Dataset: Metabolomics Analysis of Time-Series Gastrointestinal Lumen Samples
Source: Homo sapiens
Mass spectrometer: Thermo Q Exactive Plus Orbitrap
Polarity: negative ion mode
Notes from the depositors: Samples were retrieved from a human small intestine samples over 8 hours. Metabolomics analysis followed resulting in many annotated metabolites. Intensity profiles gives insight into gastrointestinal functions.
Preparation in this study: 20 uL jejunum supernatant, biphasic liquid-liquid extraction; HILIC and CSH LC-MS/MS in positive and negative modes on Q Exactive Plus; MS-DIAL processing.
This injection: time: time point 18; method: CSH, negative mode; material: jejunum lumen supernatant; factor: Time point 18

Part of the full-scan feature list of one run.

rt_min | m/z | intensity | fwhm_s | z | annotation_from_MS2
0.07 | 212.1325 | 9.9e5 | 5 | - |
0.11 | 212.0688 | 2.5e6 | 5 | - |
0.17 | 141.0151 | 4.2e6 | 14 | - |
0.17 | 212.1268 | 7.5e5 | 5 | - |
0.30 | 154.9455 | 2.4e6 | 13 | - |
0.36 | 155.0080 | 2.2e6 | 1 | - |
0.36 | 182.0302 | 1.9e6 | 1 | - |
0.36 | 123.9002 | 9.0e5 | 5 | - |
0.37 | 197.0299 | 7.6e6 | 1 | - |
0.37 | 225.0612 | 3.7e6 | 2 | - |
0.37 | 183.0142 | 1.9e6 | 1 | - |
0.37 | 239.9956 | 1.5e6 | 2 | - |
0.37 | 181.0489 | 1.5e6 | 2 | - |
0.37 | 230.0112 | 1.2e6 | 2 | - |
0.37 | 182.0442 | 9.6e5 | 2 | - |
0.37 | 187.0958 | 4.4e6 | 4 | 1 |
0.37 | 188.9845 | 4.2e6 | 1 | - |
0.37 | 139.0052 | 8.6e5 | 2 | - |
0.38 | 511.2997 | 8.1e6 | 2 | 1 |
0.38 | 484.2810 | 5.0e6 | 2 | 1 |
0.38 | 187.0052 | 2.8e6 | 2 | - |
0.38 | 527.2946 | 2.0e6 | 2 | 1 |
0.38 | 203.0003 | 1.6e6 | 2 | - |
0.38 | 186.1118 | 1.2e6 | 3 | - |
0.38 | 462.2835 | 9.0e5 | 2 | - |
0.38 | 352.0841 | 8.9e5 | 1 | - |
0.39 | 448.3043 | 2.0e8 | 2 | 1 |
0.39 | 464.2989 | 1.9e8 | 2 | 1 |
0.39 | 498.2868 | 5.5e7 | 2 | 1 |
0.39 | 514.2814 | 2.4e7 | 2 | 1 |
0.39 | 446.2888 | 5.8e6 | 2 | 1 |
0.39 | 929.6069 | 3.9e6 | 2 | - |
0.39 | 963.5944 | 2.6e6 | 2 | - |
0.39 | 116.0745 | 2.0e6 | 2 | - |
0.39 | 116.0772 | 1.0e6 | 2 | - |
0.39 | 556.3282 | 1.0e6 | 2 | - |
0.39 | 915.6186 | 9.9e5 | 2 | - |
0.39 | 496.2713 | 9.4e5 | 3 | 1 |
0.39 | 948.6041 | 7.3e5 | 2 | - |
0.40 | 401.1278 | 6.2e6 | 2 | 1 |
0.40 | 341.1069 | 5.9e6 | 2 | 1 |
0.40 | 161.0437 | 4.0e6 | 2 | - |
0.40 | 790.4195 | 3.8e6 | 2 | 1 |
0.40 | 806.4145 | 3.5e6 | 3 | 1 |
0.40 | 114.9344 | 9.6e5 | 9 | - |
0.40 | 214.0784 | 9.3e5 | 11 | - |
0.40 | 311.1667 | 7.9e5 | 2 | - |
0.40 | 377.0835 | 6.5e6 | 2 | 1 |
0.40 | 391.2864 | 5.4e6 | 2 | 1 |
0.40 | 179.0546 | 2.2e6 | 3 | - |
0.40 | 387.1121 | 8.3e5 | 2 | - |
0.41 | 215.0310 | 4.5e6 | 2 | - |
0.41 | 165.0399 | 2.0e6 | 2 | - |
0.41 | 130.0855 | 1.7e6 | 3 | - |
0.41 | 217.0281 | 1.5e6 | 1 | - |
0.41 | 431.1382 | 7.4e5 | 2 | - |
0.41 | 404.1025 | 7.4e5 | 2 | - |
0.42 | 217.0013 | 4.4e6 | 2 | - |
0.42 | 157.0851 | 9.9e5 | 4 | - |
0.43 | 141.0150 | 1.5e7 | 2 | 1 |
0.43 | 171.1008 | 4.6e6 | 2 | 1 |
0.43 | 242.1745 | 3.6e6 | 3 | 1 | C13H24NO3-
0.43 | 150.0542 | 8.5e5 | 5 | - |
0.43 | 514.2814 | 1.4e7 | 3 | 1 |
0.43 | 446.2889 | 4.3e6 | 2 | - |
0.43 | 546.3018 | 1.7e6 | 2 | 1 |
0.43 | 205.0425 | 9.3e5 | 4 | - |
0.44 | 464.2989 | 1.1e8 | 3 | 1 |
0.44 | 221.1167 | 3.7e6 | 3 | 1 |
0.44 | 116.0746 | 1.2e6 | 3 | - |
0.44 | 494.3065 | 1.0e6 | 2 | - |
0.44 | 930.6107 | 8.7e5 | 2 | - |
0.44 | 548.2296 | 8.3e5 | 3 | - |
0.45 | 913.6123 | 6.4e6 | 2 | 1 |
0.45 | 530.3071 | 5.5e6 | 4 | 1 |
0.45 | 212.0154 | 1.3e6 | 5 | - |
0.46 | 448.3044 | 4.3e8 | 3 | 1 |
0.46 | 498.2869 | 8.1e7 | 3 | 1 |
0.46 | 897.6173 | 2.2e7 | 2 | 1 | C52H85N2O10-
0.46 | 947.5997 | 2.7e6 | 2 | 1 |
0.46 | 919.5991 | 1.2e6 | 3 | 1 |
0.46 | 124.5715 | 8.8e5 | 3 | - |
0.47 | 556.3284 | 1.8e7 | 2 | 1 |
0.47 | 506.3458 | 3.9e6 | 2 | 1 |
0.47 | 465.3195 | 1.6e6 | 3 | 1 |
0.47 | 212.1299 | 1.3e6 | 13 | - |
0.48 | 293.1742 | 1.9e6 | 2 | - |
0.48 | 554.3125 | 1.3e6 | 3 | 1 |
0.48 | 315.1350 | 9.9e5 | 1 | - |
0.48 | 509.3092 | 7.7e5 | 2 | - |
0.49 | 126.9995 | 7.3e5 | 8 | - |
0.51 | 515.3022 | 3.7e6 | 2 | 1 |
0.51 | 158.0594 | 2.4e6 | 2 | 1 |
0.51 | 212.0192 | 1.1e6 | 5 | - |
0.51 | 212.1320 | 1.1e6 | 3 | 1 |
0.51 | 432.3097 | 1.6e6 | 1 | - |
0.52 | 482.2922 | 1.8e7 | 2 | 1 |
0.52 | 538.3183 | 7.2e5 | 2 | 1 |
0.54 | 540.3340 | 1.4e6 | 2 | 1 |
0.55 | 339.2635 | 1.1e7 | 2 | 1 |
